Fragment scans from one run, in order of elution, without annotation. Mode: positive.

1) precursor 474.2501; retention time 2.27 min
72.080 19
102.053 16
127.084 13
132.099 32
169.095 45
181.058 10
185.053 14
186.122 31
197.089 41
197.126 38
199.069 25
214.116 91
216.095 69
226.079 26
243.131 100
244.090 70
244.133 13
261.141 15
277.115 17
281.108 15
294.140 11
298.136 22
326.130 22
339.162 11
341.130 16
343.156 29
375.182 19
411.219 14

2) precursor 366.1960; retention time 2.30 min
84.043 24
84.080 22
86.095 19
102.053 16
129.100 100
130.103 6
132.100 17
139.084 6
169.096 5
181.058 5
195.110 10
197.126 10
198.121 5
210.158 8
222.120 11
238.151 6
240.131 44
241.135 5
243.134 6
256.164 8
258.141 6
292.124 7
309.152 8
311.203 5
321.189 21
339.198 18
340.202 5
357.209 10

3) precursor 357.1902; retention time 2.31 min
83.059 7
84.043 12
86.096 7
110.071 6
129.064 7
129.103 11
130.088 5
132.099 16
138.089 29
155.116 16
182.126 63
183.111 100
184.114 4
200.137 37
210.121 9
228.131 3
310.211 3
341.216 6

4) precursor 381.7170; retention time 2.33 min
84.043 7
84.080 8
86.095 55
101.069 14
105.064 19
129.101 31
130.084 20
147.109 26
155.116 7
171.075 10
173.127 100
174.129 13
183.112 7
188.101 10
198.085 7
199.068 7
199.104 7
201.121 39
216.095 37
216.132 14
234.142 54
270.141 8
288.152 7
300.154 7
303.127 8
344.189 11
345.174 29
362.198 8

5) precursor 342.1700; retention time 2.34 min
70.064 15
84.078 5
91.053 7
103.054 13
110.072 12
119.046 7
120.078 100
127.083 5
129.101 9
130.084 16
136.073 80
137.076 5
147.111 7
182.125 9
199.103 21
227.106 8
258.143 28
259.140 5
276.152 8

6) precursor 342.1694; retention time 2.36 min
70.061 7
84.080 13
91.051 5
119.047 5
120.079 97
121.080 5
129.100 20
130.083 12
136.073 100
137.075 10
147.108 11
199.103 15
227.097 4
258.140 15
258.174 6
276.150 7

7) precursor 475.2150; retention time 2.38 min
70.064 14
72.080 3
86.095 3
102.053 3
104.051 2
133.030 4
150.055 21
183.110 10
199.105 96
200.107 12
201.120 23
202.123 3
211.106 4
212.089 3
227.099 100
228.102 13
229.114 8
249.124 11
326.166 14
327.170 3
343.158 2
475.215 8

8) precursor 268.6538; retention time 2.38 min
70.064 7
84.044 10
84.080 70
86.095 28
98.058 8
101.106 4
104.049 6
112.076 4
115.082 3
120.078 9
127.084 9
129.100 100
130.103 6
139.084 3
144.101 15
147.042 4
155.082 3
157.129 8
161.124 12
166.083 4
175.088 3
194.118 3
195.110 4
211.142 4
240.130 4
240.167 9
241.112 3
253.163 7

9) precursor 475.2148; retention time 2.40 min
70.064 17
72.080 3
102.054 6
104.051 4
130.046 3
133.029 4
150.056 20
151.060 3
183.108 8
199.104 100
200.108 10
201.119 24
202.125 3
227.099 89
228.102 11
229.113 8
249.123 11
326.168 12
327.171 2
378.162 3
475.215 9

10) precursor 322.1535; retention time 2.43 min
70.064 2
84.079 8
103.053 11
120.078 100
121.082 10
129.100 15
130.084 11
136.073 3
147.110 10
157.058 4
175.068 3
226.114 2
262.136 8

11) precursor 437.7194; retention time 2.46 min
84.079 17
86.094 18
104.051 21
125.069 15
129.100 28
130.085 15
147.110 23
153.063 36
157.095 21
157.130 29
159.055 41
170.089 57
185.089 15
185.125 21
195.072 14
201.064 12
212.098 12
216.130 13
218.091 32
234.141 57
246.086 16
258.088 11
283.071 33
313.183 14
317.121 12
331.192 100
332.196 17
428.207 15

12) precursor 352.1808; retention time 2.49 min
86.095 46
119.046 7
123.042 10
136.073 100
137.076 9
143.115 9
147.041 9
165.052 61
166.054 5
171.109 6
182.078 79
183.081 7
193.094 33
194.095 3
239.098 23

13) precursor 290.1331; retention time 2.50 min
70.064 18
84.042 10
86.094 11
107.047 100
110.067 8
112.084 10
129.100 18
130.091 10
136.071 8
143.118 11
147.040 11
158.090 9
175.116 9
185.099 9
199.031 8
201.080 7
214.060 8
227.084 8
238.078 8
244.093 9
254.079 9
256.054 7
256.096 9
263.079 8
271.098 13
272.097 11
277.082 11
281.120 7

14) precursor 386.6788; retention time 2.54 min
70.064 8
91.052 4
112.085 4
115.084 6
119.046 10
123.042 8
136.073 76
137.076 8
138.064 5
147.041 7
150.053 2
157.094 10
165.051 19
166.056 2
182.078 9
185.092 9
192.075 2
202.115 3
209.100 13
226.126 2
227.110 100
228.113 11
244.136 60
245.139 7
275.146 4
379.203 28
380.206 5

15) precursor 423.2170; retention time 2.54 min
83.059 5
84.043 10
86.095 64
101.069 10
129.099 4
131.115 93
132.118 7
136.073 43
137.077 5
152.104 14
165.052 23
169.131 4
182.078 56
183.082 5
197.125 10
202.083 4
208.093 40
209.097 5
214.151 10
225.120 20
242.146 25
246.119 7
247.104 52
248.106 9
292.124 100
293.110 54
294.113 10
310.135 10

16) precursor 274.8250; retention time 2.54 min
84.079 35
86.095 4
91.052 3
93.069 4
103.052 25
104.056 3
112.038 2
115.049 3
120.078 100
121.081 9
129.099 47
130.102 3
139.083 3
144.098 24
153.100 2
155.115 2
157.058 5
161.125 11
184.106 4
197.159 2
209.088 7
224.173 2
226.113 7
232.162 10
244.122 4

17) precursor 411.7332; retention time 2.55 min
70.064 8
103.051 8
120.078 100
121.082 13
129.099 48
130.101 9
136.073 21
143.115 9
144.103 5
155.116 8
161.127 5
175.115 11
200.136 6
209.090 6
226.114 14
232.164 16
233.122 11
244.128 10
244.161 9
261.118 5
286.149 6
301.116 6
329.109 7
331.163 7
341.216 8
383.193 7
400.220 18
401.205 10

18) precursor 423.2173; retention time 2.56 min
83.059 6
84.043 16
84.079 7
86.095 100
101.069 17
129.099 25
131.116 94
132.116 7
136.073 64
152.104 22
165.052 29
169.130 6
182.078 66
183.081 7
197.126 8
202.082 7
208.093 38
209.096 6
214.154 7
225.120 23
242.145 19
246.118 10
247.104 50
248.107 9
292.125 98
293.111 46
294.113 10
310.135 8

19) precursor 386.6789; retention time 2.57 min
70.064 9
91.053 5
112.085 4
115.086 5
119.047 11
123.041 6
129.100 4
136.073 86
137.076 9
138.064 4
147.041 6
157.094 12
165.052 19
166.057 4
167.077 3
182.079 6
185.092 12
202.115 4
209.099 15
225.117 3
227.110 100
228.110 12
244.136 61
245.139 10
275.146 3
348.162 3
379.202 26
380.202 6

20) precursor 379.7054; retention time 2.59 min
84.042 12
86.094 39
87.054 14
88.038 11
102.054 15
116.068 14
130.093 9
136.036 13
139.047 11
155.115 11
156.109 11
157.058 24
158.088 22
166.082 9
171.073 8
173.125 13
175.116 100
181.057 15
183.110 14
199.068 16
200.136 29
216.095 16
226.078 14
227.063 12
244.088 13
271.172 24
288.199 73
289.201 9

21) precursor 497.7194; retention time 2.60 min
70.064 13
102.053 24
110.069 38
129.101 14
136.071 14
157.095 15
181.058 23
185.090 13
187.104 14
189.084 15
199.067 53
217.078 100
218.083 19
223.150 19
227.063 49
245.073 96
246.075 14
251.109 13
321.151 35
326.155 51
326.657 13
338.176 14
391.187 32
453.203 14
470.228 14
471.214 15
488.238 53
489.242 21

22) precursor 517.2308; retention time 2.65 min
70.064 14
145.058 23
146.057 6
157.095 49
159.088 25
167.078 17
185.089 35
186.093 5
188.067 81
189.069 10
196.103 7
205.093 69
206.097 10
216.095 14
224.099 54
225.098 6
242.110 100
243.114 14
276.128 27
285.150 51
286.155 6
313.145 55
314.147 11
331.156 6
333.149 6
420.181 8
430.163 7
517.231 46

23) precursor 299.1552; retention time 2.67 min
70.064 4
84.043 4
98.058 3
103.052 17
112.084 7
115.084 3
120.078 100
121.081 9
140.079 3
157.105 7
166.083 4
185.100 4
228.098 5
240.141 2
245.124 4
270.118 2
286.145 3
287.145 20
288.148 3

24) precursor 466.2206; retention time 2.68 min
86.095 19
87.053 9
107.047 4
136.073 26
143.115 100
144.118 9
165.051 17
171.109 33
172.113 4
182.078 16
191.078 8
216.061 34
217.064 4
228.130 4
229.115 3
233.087 6
237.083 32
238.085 4
250.114 11
251.098 4
261.082 5
262.066 39
263.069 7
279.091 21
280.095 3
285.150 4
286.134 10
296.118 14

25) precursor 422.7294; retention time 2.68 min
70.064 13
72.080 7
115.084 9
130.083 10
136.073 27
143.115 40
144.119 4
171.109 4
172.105 7
189.131 8
198.120 12
226.114 22
233.124 50
234.127 9
241.114 10
258.140 4
261.118 11
266.110 4
282.151 18
283.136 12
300.161 23
301.164 5
317.187 11
380.185 14
397.212 44
398.215 10
414.238 100
415.241 24

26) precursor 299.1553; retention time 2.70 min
70.064 5
84.043 4
98.058 3
103.052 17
112.084 8
115.084 3
120.078 100
121.081 8
140.079 3
157.105 6
166.083 4
185.099 4
228.097 4
245.124 4
286.145 3
287.145 17
288.148 2

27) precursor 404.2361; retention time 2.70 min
70.064 18
84.079 19
86.095 12
105.063 24
115.084 22
129.063 8
129.099 100
130.084 12
130.101 8
147.109 13
169.130 22
181.057 13
181.131 9
198.119 36
199.067 10
216.094 37
216.130 38
226.114 40
239.145 8
240.128 11
257.156 41
258.139 45
275.165 19
297.186 8
303.123 10
337.180 14
372.217 68
373.219 11

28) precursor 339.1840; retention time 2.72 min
70.064 9
84.043 13
86.095 14
91.052 15
103.052 11
116.068 21
120.078 100
130.062 41
154.058 14
158.057 9
158.089 16
172.072 17
175.083 34
175.115 58
182.057 9
200.067 26
217.093 11
227.099 22
234.119 11
243.145 20
244.124 9
252.094 11
268.136 18
269.120 19
271.139 15
286.145 54
287.150 9
303.172 56

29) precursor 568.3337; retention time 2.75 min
70.064 3
115.084 6
129.099 5
147.108 4
169.129 10
197.124 8
198.119 14
226.114 40
227.116 5
244.125 4
257.156 10
258.140 15
275.167 15
276.165 2
337.180 11
354.206 3
355.196 3
372.217 100
373.219 22
374.217 3
471.283 4
568.333 24

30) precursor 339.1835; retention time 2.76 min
70.063 28
72.079 13
84.042 16
86.094 17
91.053 22
112.084 17
116.068 15
120.078 100
130.053 34
136.073 58
143.115 41
147.073 36
158.088 15
161.126 22
172.073 18
175.084 30
175.114 51
200.065 21
227.100 29
233.123 21
243.143 23
244.127 34
252.095 14
258.177 19
268.136 17
269.119 18
286.146 48
303.172 43

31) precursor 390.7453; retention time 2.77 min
70.064 23
72.079 16
84.079 8
86.095 35
101.069 7
115.084 32
129.063 9
129.099 32
130.083 14
147.110 16
169.130 58
170.134 6
185.161 39
186.164 5
197.125 16
198.120 38
226.114 63
227.117 8
239.145 13
240.130 14
244.124 9
257.155 46
258.140 71
259.143 9
275.166 31
337.181 26
372.217 100
373.220 19

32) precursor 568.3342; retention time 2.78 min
86.096 7
115.082 6
120.079 3
129.096 10
130.085 5
147.073 9
169.132 15
197.124 11
198.120 13
199.175 13
201.119 4
226.115 28
227.118 5
227.170 8
239.147 3
244.119 8
248.118 15
257.158 9
258.140 18
275.166 19
286.138 5
337.183 7
355.193 5
372.215 100
373.222 21
374.225 4
471.281 3
568.333 32

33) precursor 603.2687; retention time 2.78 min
70.064 9
86.095 2
130.047 13
147.073 57
148.075 4
153.062 2
171.073 19
183.146 100
184.149 12
211.140 49
212.143 7
219.075 33
220.078 4
229.060 3
247.069 26
248.072 3
260.155 33
261.159 5
326.112 3
339.196 4
340.182 2
344.120 24
345.123 4
357.206 85
358.210 17
359.215 3
429.208 2
457.203 3

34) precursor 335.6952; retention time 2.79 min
70.063 17
84.079 11
86.094 16
104.051 18
112.084 6
127.083 6
129.099 32
130.067 14
136.073 36
144.099 40
157.106 7
157.130 9
161.125 43
165.051 9
175.086 23
182.078 8
203.079 7
216.131 7
226.151 8
233.123 7
240.166 11
258.176 100
259.179 12
271.171 8
272.154 9
275.144 10
292.173 14
315.196 6

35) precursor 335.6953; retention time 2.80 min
70.064 21
84.079 22
86.095 15
104.050 24
120.079 7
126.053 8
129.099 48
130.065 15
136.072 14
144.098 50
157.131 9
161.125 54
165.050 6
175.086 21
181.129 8
195.109 6
198.119 7
203.080 7
216.130 15
226.152 9
240.166 14
254.145 10
258.176 100
259.181 14
271.169 9
272.155 12
297.186 7
315.195 7

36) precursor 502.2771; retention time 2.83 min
84.043 13
86.095 26
101.069 18
102.053 15
129.063 16
132.099 25
147.073 9
173.125 5
195.072 4
196.140 4
197.125 39
198.126 5
212.099 7
215.135 47
216.138 6
225.119 5
240.093 23
242.145 85
243.129 100
244.132 14
258.103 12
260.155 26
261.158 4
308.154 4
354.159 11
371.186 14
372.172 8
389.196 4

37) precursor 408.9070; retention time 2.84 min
70.064 14
84.043 8
84.079 32
86.093 17
101.068 13
105.064 22
115.084 22
129.063 8
129.099 100
136.073 16
144.099 17
161.122 11
169.129 15
171.111 20
197.122 8
198.119 29
199.066 8
216.094 22
216.130 32
217.135 10
226.115 26
239.145 9
271.172 30
272.154 37
273.156 8
289.176 11
351.194 17
386.233 34

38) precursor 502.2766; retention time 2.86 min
84.042 13
86.095 27
101.069 17
102.052 13
110.069 5
129.062 13
129.099 8
132.099 23
147.072 10
173.124 16
197.124 33
198.127 8
201.119 6
212.101 5
215.134 46
225.118 5
233.144 4
240.092 22
242.144 72
243.128 100
244.132 12
258.100 9
260.156 20
308.157 5
354.158 11
371.184 12
372.172 6
416.252 6

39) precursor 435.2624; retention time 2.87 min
86.095 18
110.068 7
112.084 10
115.083 7
120.077 15
129.098 8
131.112 5
136.074 10
156.107 5
158.088 8
166.082 5
175.115 35
183.144 5
185.100 15
211.140 6
233.122 5
253.159 38
262.149 5
263.131 10
270.187 10
271.170 7
288.132 5
288.197 100
289.200 12
305.155 34
306.157 8
322.180 8
435.262 63

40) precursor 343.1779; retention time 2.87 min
70.064 27
84.079 25
110.069 100
111.070 6
120.078 27
121.079 4
122.094 5
129.099 26
136.074 6
139.119 8
144.098 47
155.088 8
161.125 37
175.098 5
184.102 7
217.128 13
221.133 4
226.122 8
231.119 5
240.125 6
248.145 6
249.126 7
258.175 56
259.178 6
266.154 12
296.152 7
313.181 8
341.167 5

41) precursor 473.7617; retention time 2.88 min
84.079 2
86.095 4
91.053 4
101.068 3
119.046 7
129.063 3
129.099 22
132.099 10
136.072 100
137.076 10
146.089 3
147.041 8
169.130 20
181.093 19
197.124 13
202.082 3
203.134 7
239.109 3
239.145 9
240.093 3
240.129 12
254.143 2
268.160 9
275.096 4
292.123 9
325.217 2
367.200 3
399.252 10

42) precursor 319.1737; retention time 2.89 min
84.078 10
86.095 2
93.067 2
103.052 15
120.078 100
121.081 10
129.099 29
130.083 7
136.072 2
147.110 3
157.056 4
209.086 4
218.145 4
226.111 4
313.145 2

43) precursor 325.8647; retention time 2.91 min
70.064 15
84.079 14
86.094 11
103.052 8
110.069 100
116.068 7
120.078 55
121.080 6
129.099 67
130.098 6
136.072 46
158.089 8
162.099 11
166.057 12
166.081 6
175.115 23
207.120 34
210.156 6
212.134 6
217.104 16
230.145 12
233.124 10
235.114 49
236.117 6
244.160 6
256.160 9
257.156 7
274.181 11

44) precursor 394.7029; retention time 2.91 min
84.042 29
86.094 37
102.052 31
110.068 9
112.084 27
115.084 8
129.099 9
130.046 7
132.099 39
140.079 11
157.105 18
197.124 28
199.103 19
215.134 9
226.114 12
227.098 22
241.124 100
242.126 13
243.129 21
258.150 48
269.119 38
270.122 7
286.145 89
287.147 12
354.206 13
371.232 82
372.234 14
382.200 8

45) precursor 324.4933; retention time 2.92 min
70.064 6
83.058 4
84.079 5
86.094 6
93.042 4
103.052 7
110.068 100
111.072 6
120.078 58
121.081 5
129.099 22
136.072 17
138.063 4
158.088 3
162.099 10
166.057 13
166.082 7
175.115 9
191.125 3
207.119 39
208.122 4
217.104 16
230.145 4
233.124 4
235.114 51
236.117 6
256.161 3
274.182 4

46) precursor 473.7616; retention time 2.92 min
70.065 4
84.043 5
86.095 10
101.068 8
110.069 5
119.046 6
129.063 4
129.099 28
130.048 8
132.098 10
136.072 100
137.076 12
147.041 9
147.072 6
169.130 20
173.123 6
181.092 16
197.125 12
203.134 7
226.114 5
239.108 3
239.144 11
240.129 13
245.122 4
268.163 10
292.122 7
372.219 5
399.250 6

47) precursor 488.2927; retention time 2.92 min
70.064 9
84.078 8
86.094 12
110.068 100
120.078 17
129.099 34
136.072 11
166.057 21
169.130 39
175.116 17
197.125 11
201.118 8
207.119 48
217.104 9
223.150 10
227.108 8
233.123 9
235.114 100
236.117 13
251.144 10
253.113 9
261.118 8
290.147 9
326.165 11
354.160 67
355.163 12
372.168 17
469.219 8

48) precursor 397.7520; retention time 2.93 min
70.064 20
72.079 14
84.079 6
86.094 31
101.069 7
115.084 31
129.099 19
144.098 28
161.124 21
169.130 58
170.132 7
171.109 13
185.161 43
186.164 6
197.124 19
198.119 38
226.114 72
227.117 9
239.144 6
240.129 6
271.170 57
272.155 79
273.158 12
289.181 26
300.149 8
351.196 28
386.231 100
387.234 20

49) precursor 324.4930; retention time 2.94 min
70.064 4
83.058 3
86.095 5
93.043 3
103.052 8
110.069 100
111.071 7
120.078 55
121.081 5
129.099 3
136.073 3
138.063 4
162.098 9
166.058 12
166.082 8
189.107 2
191.124 3
207.119 36
208.123 3
217.103 14
218.106 2
235.114 47
236.116 6
244.159 3
251.145 3
290.146 3

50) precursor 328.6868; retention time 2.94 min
61.010 4
70.064 18
84.079 6
86.094 16
98.058 4
104.050 23
120.077 4
126.052 6
127.084 6
129.099 17
130.065 20
130.082 15
136.072 3
147.109 31
155.078 3
157.129 10
158.062 3
167.113 3
175.086 24
195.109 5
203.080 7
213.118 3
226.150 13
227.136 4
240.166 10
244.160 100
245.164 12
268.158 5

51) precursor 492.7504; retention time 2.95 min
70.063 11
72.079 28
86.094 32
112.084 21
115.084 13
136.072 74
157.095 22
165.050 25
182.078 19
185.089 28
185.161 76
186.163 11
202.114 16
209.099 10
213.154 16
227.108 100
228.112 13
244.135 35
265.080 17
269.107 24
275.144 16
340.192 16
357.218 34
366.159 63
379.201 16
390.168 10
407.194 12
456.283 30

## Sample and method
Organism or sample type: Mus musculus
Mass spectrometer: impact
Preparation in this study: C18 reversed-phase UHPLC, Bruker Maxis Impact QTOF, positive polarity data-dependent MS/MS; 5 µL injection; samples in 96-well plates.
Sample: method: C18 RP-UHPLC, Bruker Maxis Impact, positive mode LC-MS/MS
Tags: GNPS, Metabolomics, mus musculus
